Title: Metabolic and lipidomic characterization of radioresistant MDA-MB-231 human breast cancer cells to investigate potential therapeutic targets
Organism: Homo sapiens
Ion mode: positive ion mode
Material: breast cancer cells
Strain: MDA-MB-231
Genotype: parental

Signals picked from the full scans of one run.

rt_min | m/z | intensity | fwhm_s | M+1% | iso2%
0.52 | 837.3 | 1.1e4 | 1 | - | -
0.52 | 1054.7 | 1.1e4 | 1 | - | -
0.52 | 1060.3 | 1.1e4 | 3 | - | -
0.52 | 522.0 | 1.1e4 | 2 | - | -
0.52 | 613.6 | 1.0e4 | 1 | - | -
0.52 | 797.1 | 2.0e4 | 5 | - | -
0.52 | 1015.4 | 1.3e4 | 4 | - | -
0.52 | 521.2 | 1.3e4 | 1 | - | -
0.52 | 596.4 | 1.2e4 | 1 | - | -
0.52 | 927.8 | 1.1e4 | 1 | - | -
0.52 | 764.4 | 1.1e4 | 3 | - | -
0.52 | 505.7 | 1.1e4 | 2 | - | -
0.52 | 614.9 | 2.0e4 | 4 | - | -
0.52 | 896.4 | 1.7e4 | 5 | - | -
0.52 | 642.6 | 1.7e4 | 2 | - | -
0.52 | 631.0 | 1.6e4 | 13 | - | -
0.52 | 791.2 | 1.6e4 | 5 | - | -
0.52 | 896.6 | 1.5e4 | 6 | - | -
0.52 | 1155.4 | 1.5e4 | 1 | - | -
0.52 | 641.6 | 1.4e4 | 1 | - | -
0.52 | 591.3 | 1.4e4 | 1 | - | -
0.52 | 643.9 | 1.3e4 | 1 | - | -
0.52 | 1043.8 | 1.3e4 | 4 | - | -
0.52 | 687.6 | 1.2e4 | 3 | - | -
0.53 | 748.2 | 1.8e4 | 5 | - | -
0.53 | 617.2 | 1.2e4 | 2 | - | -
0.53 | 633.3 | 1.2e4 | 3 | - | -
0.53 | 648.8 | 1.1e4 | 1 | - | -
0.53 | 771.8 | 1.0e4 | 3 | - | -
0.53 | 779.5 | 9.6e3 | 1 | - | -
0.53 | 596.9 | 1.9e4 | 6 | - | -
0.53 | 591.0 | 1.7e4 | 3 | - | -
0.53 | 685.3 | 1.7e4 | 2 | - | -
0.53 | 1086.9 | 1.6e4 | 1 | - | -
0.53 | 718.9 | 1.6e4 | 2 | - | -
0.53 | 565.2 | 1.3e4 | 3 | - | -
0.53 | 844.2 | 1.3e4 | 1 | - | -
0.53 | 676.3 | 1.2e4 | 2 | - | -
0.53 | 1030.1 | 1.1e4 | 1 | - | -
0.53 | 1061.9 | 9.8e3 | 1 | - | -
0.53 | 799.0 | 2.1e4 | 2 | - | -
0.53 | 1045.2 | 1.7e4 | 2 | 74 | -
0.53 | 1027.5 | 1.4e4 | 3 | - | -
0.53 | 811.0 | 1.4e4 | 1 | - | -
0.53 | 1057.1 | 1.4e4 | 3 | - | -
0.53 | 742.7 | 1.3e4 | 1 | - | -
0.53 | 1053.3 | 1.3e4 | 1 | - | -
0.53 | 1068.9 | 1.3e4 | 1 | - | -
0.53 | 1060.5 | 1.2e4 | 2 | - | -
0.53 | 1085.5 | 1.1e4 | 2 | - | -
0.53 | 1036.0 | 2.0e4 | 11 | 81 | -
0.53 | 772.6 | 2.0e4 | 11 | - | -
0.53 | 629.2 | 1.8e4 | 2 | 58 | -
0.53 | 836.5 | 1.5e4 | 4 | - | -
0.53 | 622.5 | 1.3e4 | 3 | - | -
0.53 | 467.1 | 1.3e4 | 1 | - | -
0.53 | 630.5 | 1.3e4 | 2 | - | -
0.53 | 843.3 | 1.2e4 | 3 | - | -
0.53 | 678.0 | 1.2e4 | 1 | - | -
0.53 | 764.0 | 1.1e4 | 1 | - | -
0.53 | 584.5 | 1.1e4 | 1 | - | -
0.53 | 983.2 | 1.1e4 | 1 | - | -
0.53 | 703.4 | 2.1e4 | 8 | - | -
0.53 | 598.8 | 1.8e4 | 6 | - | -
0.53 | 794.8 | 1.6e4 | 2 | - | -
0.53 | 1043.0 | 1.5e4 | 3 | - | -
0.53 | 627.8 | 1.4e4 | 3 | - | -
0.53 | 1039.7 | 1.4e4 | 2 | - | -
0.53 | 580.2 | 1.3e4 | 4 | - | -
0.53 | 1113.0 | 1.2e4 | 1 | - | -
0.53 | 520.7 | 1.2e4 | 2 | - | -
0.53 | 658.4 | 1.1e4 | 1 | - | -
0.53 | 1008.2 | 1.1e4 | 1 | - | -
0.53 | 960.3 | 1.1e4 | 1 | - | -
0.53 | 689.1 | 1.0e4 | 1 | - | -
0.53 | 945.0 | 9.8e3 | 1 | - | -
0.53 | 1073.6 | 9.7e3 | 1 | - | -
0.54 | 1057.6 | 1.6e4 | 8 | - | -
0.54 | 1056.0 | 1.5e4 | 2 | - | -
0.54 | 730.6 | 1.5e4 | 6 | - | -
0.54 | 1155.9 | 1.4e4 | 1 | - | -
0.54 | 586.1 | 1.3e4 | 7 | - | -
0.54 | 768.1 | 1.2e4 | 1 | - | -
0.54 | 628.7 | 1.2e4 | 6 | - | -
0.54 | 1087.3 | 1.2e4 | 2 | - | -
0.54 | 904.2 | 1.1e4 | 2 | - | -
0.54 | 945.6 | 1.1e4 | 1 | - | -
0.54 | 663.4 | 1.0e4 | 2 | - | -
0.54 | 564.2 | 1.8e4 | 6 | - | -
0.54 | 770.5 | 1.5e4 | 6 | - | -
0.54 | 1058.1 | 1.5e4 | 3 | - | -
0.54 | 752.5 | 1.5e4 | 1 | - | -
0.54 | 600.1 | 1.4e4 | 2 | - | -
0.54 | 590.0 | 1.1e4 | 2 | - | -
0.54 | 1097.2 | 1.0e4 | 2 | - | -
0.54 | 662.6 | 1.0e4 | 1 | - | -
0.54 | 656.7 | 1.0e4 | 2 | - | -
0.54 | 638.2 | 9.9e3 | 1 | - | -
0.54 | 1037.7 | 1.6e4 | 2 | - | -
0.54 | 896.9 | 1.5e4 | 1 | - | -
0.54 | 599.0 | 1.4e4 | 1 | - | -
0.54 | 617.7 | 1.3e4 | 1 | - | -
0.54 | 821.9 | 1.2e4 | 1 | - | -
0.54 | 1126.3 | 1.2e4 | 2 | - | -
0.54 | 1085.3 | 1.2e4 | 0 | 94 | -
0.54 | 616.2 | 1.1e4 | 2 | - | -
0.54 | 943.8 | 1.1e4 | 1 | - | -
0.54 | 1028.8 | 1.1e4 | 3 | - | -
0.54 | 1028.3 | 1.1e4 | 1 | - | -
0.54 | 1169.5 | 9.8e3 | 1 | - | -
0.54 | 1099.0 | 9.8e3 | 2 | - | -
0.54 | 575.2 | 9.5e3 | 1 | - | -
0.54 | 824.9 | 1.8e4 | 10 | - | -
0.54 | 1071.7 | 1.7e4 | 6 | - | -
0.54 | 834.9 | 1.7e4 | 8 | 79 | -
0.54 | 628.4 | 1.6e4 | 18 | - | -
0.54 | 504.6 | 1.5e4 | 4 | - | -
0.54 | 613.9 | 1.3e4 | 2 | - | -
0.54 | 837.5 | 1.3e4 | 1 | - | -
0.54 | 1100.2 | 1.3e4 | 1 | - | -
0.54 | 756.6 | 1.2e4 | 2 | - | -
0.54 | 1088.8 | 1.1e4 | 1 | 93 | -
0.54 | 716.5 | 1.1e4 | 2 | - | -
0.54 | 807.5 | 1.1e4 | 1 | - | -
0.55 | 794.2 | 2.1e4 | 1 | - | -
0.55 | 721.4 | 1.9e4 | 7 | - | -
0.55 | 812.4 | 1.9e4 | 5 | - | -
0.55 | 828.7 | 1.8e4 | 2 | - | -
0.55 | 642.9 | 1.8e4 | 8 | - | -
0.55 | 831.1 | 1.8e4 | 5 | - | -
0.55 | 809.5 | 1.6e4 | 10 | - | -
0.55 | 614.4 | 1.6e4 | 4 | - | -
0.55 | 776.8 | 1.5e4 | 4 | - | -
0.55 | 932.4 | 1.5e4 | 1 | - | -
0.55 | 1038.4 | 1.4e4 | 1 | - | -
0.55 | 1128.0 | 1.3e4 | 1 | - | -
0.55 | 1069.4 | 1.3e4 | 3 | - | -
0.55 | 784.0 | 1.2e4 | 1 | - | -
0.55 | 638.6 | 1.1e4 | 2 | - | -
0.55 | 934.2 | 9.7e3 | 1 | - | -
0.55 | 826.3 | 1.7e4 | 3 | 84 | -
0.55 | 792.1 | 1.7e4 | 4 | 73 | -
0.55 | 822.2 | 1.7e4 | 4 | - | -
0.55 | 641.0 | 1.6e4 | 2 | - | -
0.55 | 766.3 | 1.6e4 | 1 | - | -
0.55 | 735.6 | 1.6e4 | 3 | - | -
0.55 | 678.2 | 1.4e4 | 2 | - | -
0.55 | 961.0 | 1.3e4 | 1 | - | -
0.55 | 1031.6 | 1.0e4 | 1 | 103 | -
0.55 | 906.4 | 9.7e3 | 1 | - | -
0.55 | 776.0 | 1.7e4 | 9 | - | -
0.55 | 1039.1 | 1.5e4 | 1 | - | -
0.55 | 984.9 | 1.4e4 | 5 | - | -
0.55 | 480.6 | 1.4e4 | 2 | - | -
0.55 | 1035.7 | 1.4e4 | 3 | - | -
0.55 | 692.5 | 1.4e4 | 1 | - | -
0.55 | 533.2 | 1.4e4 | 3 | - | -
0.55 | 829.0 | 1.4e4 | 3 | - | -
0.55 | 1041.3 | 1.3e4 | 3 | - | -
0.55 | 521.6 | 1.3e4 | 2 | - | -
0.55 | 944.0 | 1.2e4 | 3 | - | -
0.55 | 987.4 | 1.2e4 | 1 | - | -
0.55 | 1026.8 | 1.2e4 | 6 | - | -
0.55 | 685.4 | 1.1e4 | 1 | - | -
0.55 | 670.8 | 1.1e4 | 3 | - | -
0.55 | 850.6 | 1.0e4 | 4 | - | -
0.55 | 550.6 | 1.0e4 | 1 | - | -
0.55 | 627.6 | 1.8e4 | 1 | - | -
0.55 | 704.5 | 1.7e4 | 4 | - | -
0.55 | 791.4 | 1.6e4 | 4 | - | -
0.55 | 813.9 | 1.5e4 | 2 | - | -
0.55 | 1044.5 | 1.4e4 | 8 | 73 | -
0.55 | 778.2 | 1.3e4 | 6 | - | -
0.55 | 623.8 | 1.3e4 | 1 | - | -
0.55 | 565.4 | 1.2e4 | 1 | - | -
0.55 | 1105.9 | 1.0e4 | 1 | - | -
0.55 | 1031.2 | 9.7e3 | 1 | - | -
0.55 | 1096.2 | 9.4e3 | 1 | - | -
0.55 | 831.2 | 1.7e4 | 10 | - | -
0.55 | 906.0 | 1.6e4 | 2 | - | -
0.55 | 813.5 | 1.4e4 | 4 | - | -
0.55 | 690.4 | 1.4e4 | 2 | - | -
0.55 | 829.5 | 1.4e4 | 1 | - | -
0.55 | 671.2 | 1.2e4 | 1 | - | -
0.55 | 1032.6 | 1.1e4 | 2 | - | -
0.55 | 627.8 | 1.1e4 | 2 | - | -
0.55 | 1103.7 | 1.1e4 | 1 | - | -
0.55 | 837.7 | 1.1e4 | 2 | - | -
0.55 | 1017.9 | 1.0e4 | 1 | - | -
0.55 | 724.3 | 9.3e3 | 1 | - | -
0.56 | 623.1 | 1.8e4 | 12 | - | -
0.56 | 591.3 | 1.6e4 | 8 | - | -
0.56 | 830.3 | 1.6e4 | 5 | - | -
0.56 | 1040.6 | 1.4e4 | 1 | - | -
0.56 | 657.1 | 1.3e4 | 1 | - | -
0.56 | 764.1 | 1.2e4 | 1 | - | -
0.56 | 1019.4 | 1.1e4 | 2 | - | -
0.56 | 1142.2 | 1.1e4 | 1 | - | -
0.56 | 1111.5 | 1.0e4 | 1 | - | -
0.56 | 812.8 | 1.6e4 | 1 | - | -
